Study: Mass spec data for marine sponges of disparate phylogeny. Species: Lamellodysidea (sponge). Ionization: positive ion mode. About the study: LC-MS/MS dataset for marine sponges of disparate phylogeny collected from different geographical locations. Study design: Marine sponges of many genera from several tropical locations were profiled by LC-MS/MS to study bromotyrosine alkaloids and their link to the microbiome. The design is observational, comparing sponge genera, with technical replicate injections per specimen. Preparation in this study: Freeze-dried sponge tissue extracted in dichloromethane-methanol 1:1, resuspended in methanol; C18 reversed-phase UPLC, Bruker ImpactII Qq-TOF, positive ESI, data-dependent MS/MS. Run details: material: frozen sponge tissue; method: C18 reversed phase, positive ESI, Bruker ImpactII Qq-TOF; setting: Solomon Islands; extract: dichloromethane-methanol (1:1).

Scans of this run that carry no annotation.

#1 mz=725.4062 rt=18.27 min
507.2755:3 534.2623:10 535.2697:78 536.2732:27 537.2765:5 725.4064:100

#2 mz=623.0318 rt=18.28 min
125.9908:7 269.9365:6 289.9423:11 290.9273:6 331.9523:15 351.9583:14 353.9556:7 393.9707:31 413.9768:17 415.9720:20 455.9872:25 457.9813:7 475.9930:25 477.9882:38 540.0056:79 541.0075:8 558.0163:32 623.0316:100

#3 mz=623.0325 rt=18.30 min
125.9909:6 269.9366:7 289.9431:10 290.9272:6 331.9527:16 351.9600:13 353.9551:6 393.9700:31 413.9762:18 415.9725:17 455.9874:20 457.9828:7 475.9939:25 477.9899:37 540.0061:78 541.0101:9 558.0173:28 623.0323:100

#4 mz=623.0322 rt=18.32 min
269.9368:9 289.9426:9 290.9262:6 291.9380:8 331.9528:19 351.9606:11 373.9632:6 393.9705:32 413.9761:21 415.9724:17 455.9870:26 457.9850:8 475.9941:27 477.9895:40 540.0059:93 541.0093:10 558.0165:33 623.0322:100

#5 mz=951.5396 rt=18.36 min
537.2045:14 555.2150:11 586.2343:13 599.2053:18 600.2081:8 613.2218:50 614.2277:30 615.2231:19 616.2259:9 640.2088:13 641.2153:43 642.2174:18 643.2161:15 673.2430:60 674.2459:24 675.2410:20 676.2449:8 951.5405:100

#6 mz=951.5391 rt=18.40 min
537.2054:10 555.2162:8 586.2342:13 599.2067:14 600.2076:6 613.2203:37 614.2261:24 615.2228:16 616.2239:8 640.2086:11 641.2148:34 642.2172:13 643.2147:11 673.2423:43 674.2463:19 675.2417:16 919.5145:8 951.5400:100

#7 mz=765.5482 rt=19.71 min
86.0961:4 184.0718:100 765.5471:15

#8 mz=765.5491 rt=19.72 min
86.0964:5 124.9990:4 184.0722:100 497.3075:6 765.5485:20

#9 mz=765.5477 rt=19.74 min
184.0721:100 497.3069:4 765.5461:19

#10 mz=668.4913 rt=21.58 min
123.1165:8 140.0371:59 276.1258:5 304.1566:100 305.1597:16 306.1675:6 332.1884:3 668.4919:4

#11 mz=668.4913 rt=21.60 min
123.1165:8 140.0371:62 276.1260:6 304.1570:100 305.1602:16 306.1691:8 332.1880:4 668.4919:4

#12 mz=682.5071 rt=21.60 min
140.0371:100 141.0394:3 142.0331:4 304.1570:32 305.1601:5 318.1726:83 319.1759:14 320.1774:3 682.5069:4

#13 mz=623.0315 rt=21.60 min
125.9914:8 269.9364:8 289.9429:11 290.9272:6 331.9538:16 351.9594:13 353.9554:6 393.9704:31 413.9764:21 415.9720:17 455.9874:24 457.9838:8 475.9937:28 477.9887:39 540.0063:85 541.0082:11 558.0168:34 623.0318:100

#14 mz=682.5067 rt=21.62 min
95.0855:4 123.1165:3 140.0371:100 141.0395:4 142.0335:4 161.1321:3 304.1570:33 305.1602:5 318.1727:82 319.1760:14 320.1741:4 682.5078:4

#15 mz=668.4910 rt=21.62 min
123.1166:8 126.0218:3 140.0372:77 276.1256:10 304.1570:100 305.1602:16 306.1718:19 332.1883:7 668.4921:5

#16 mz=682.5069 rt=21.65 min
95.0858:4 123.1164:3 140.0371:100 141.0397:4 142.0335:4 304.1570:34 305.1604:5 318.1725:82 319.1758:14 320.1729:4 682.5081:4

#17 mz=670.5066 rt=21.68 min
123.1166:6 140.0371:100 141.0396:4 142.0334:4 276.1260:6 304.1570:62 305.1605:10 306.1725:45 307.1753:6 332.1881:7

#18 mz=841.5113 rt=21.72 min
184.0728:100 185.0761:5 313.2737:6 353.2667:5 377.2678:6 583.2524:5 615.4953:17 616.4998:7 617.5101:16 839.4922:11 841.5103:26

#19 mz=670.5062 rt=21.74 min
123.1169:4 140.0374:100 141.0394:4 142.0332:6 276.1266:5 304.1576:66 305.1601:10 306.1729:53 307.1759:8 332.1884:5

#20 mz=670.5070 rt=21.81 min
123.1167:7 140.0372:100 141.0398:6 276.1249:9 304.1571:58 305.1602:13 306.1731:49 307.1764:8 332.1880:5

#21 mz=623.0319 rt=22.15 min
125.9919:8 269.9364:9 289.9437:9 291.9403:8 331.9546:16 351.9604:13 353.9539:8 393.9706:29 413.9771:20 415.9734:14 455.9876:22 457.9835:9 475.9936:28 477.9902:37 540.0068:83 541.0099:9 558.0177:31 623.0332:100

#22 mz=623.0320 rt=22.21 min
125.9912:7 269.9353:7 289.9435:10 290.9261:6 331.9526:18 351.9589:11 373.9647:7 393.9701:35 413.9771:17 415.9713:19 455.9883:22 457.9832:8 475.9926:29 477.9892:34 540.0055:79 541.0101:11 558.0174:30 623.0325:100

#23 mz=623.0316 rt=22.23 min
125.9919:7 269.9361:8 289.9435:11 291.9371:7 331.9536:16 351.9603:9 353.9566:6 393.9698:28 413.9756:16 415.9731:17 455.9876:24 457.9816:7 475.9932:28 477.9884:40 540.0066:75 541.0099:8 558.0170:32 623.0323:100

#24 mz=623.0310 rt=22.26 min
125.9914:8 269.9360:7 289.9431:10 290.9258:6 331.9530:17 351.9601:11 373.9646:6 393.9705:28 413.9771:19 415.9722:14 455.9881:18 457.9841:6 475.9935:26 477.9897:41 540.0058:74 541.0087:9 558.0170:28 623.0323:100

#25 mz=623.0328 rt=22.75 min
125.9916:7 289.9419:13 331.9536:19 351.9599:9 353.9536:7 373.9628:6 393.9700:27 395.9662:6 413.9761:14 415.9724:15 455.9868:20 457.9821:8 475.9929:20 477.9892:35 540.0055:73 541.0103:7 558.0167:28 623.0321:100

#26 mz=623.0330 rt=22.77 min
125.9916:6 269.9366:6 289.9425:8 290.9266:6 331.9541:14 351.9596:13 353.9551:9 393.9700:28 413.9772:15 415.9718:14 455.9878:20 457.9840:7 475.9929:22 477.9888:34 540.0059:74 541.0083:9 558.0170:28 623.0316:100

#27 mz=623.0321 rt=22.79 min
125.9913:8 269.9375:6 289.9416:9 291.9381:7 331.9540:16 351.9598:13 353.9552:6 393.9699:26 413.9763:20 415.9732:14 455.9870:19 457.9826:8 475.9940:27 477.9892:39 540.0059:82 541.0084:10 558.0164:29 623.0322:100

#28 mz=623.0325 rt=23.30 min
125.9913:10 269.9360:13 289.9429:12 290.9255:8 291.9378:8 331.9532:25 351.9604:16 393.9701:38 413.9770:24 415.9719:23 455.9874:23 457.9852:8 475.9923:33 477.9884:50 540.0060:97 541.0101:16 558.0168:38 623.0319:100

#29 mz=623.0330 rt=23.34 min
125.9909:6 269.9366:8 289.9424:11 290.9266:7 331.9537:16 351.9590:11 353.9540:7 393.9705:28 413.9771:19 415.9727:14 455.9875:25 457.9845:7 475.9940:27 477.9896:36 540.0062:74 541.0087:8 558.0165:28 623.0317:100

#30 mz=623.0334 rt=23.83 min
289.9437:13 290.9275:7 291.9384:7 329.9574:7 331.9541:21 351.9596:15 393.9705:30 395.9658:8 413.9765:20 415.9734:18 455.9879:24 457.9846:10 475.9935:29 477.9897:43 540.0065:89 541.0098:9 558.0167:33 623.0329:100
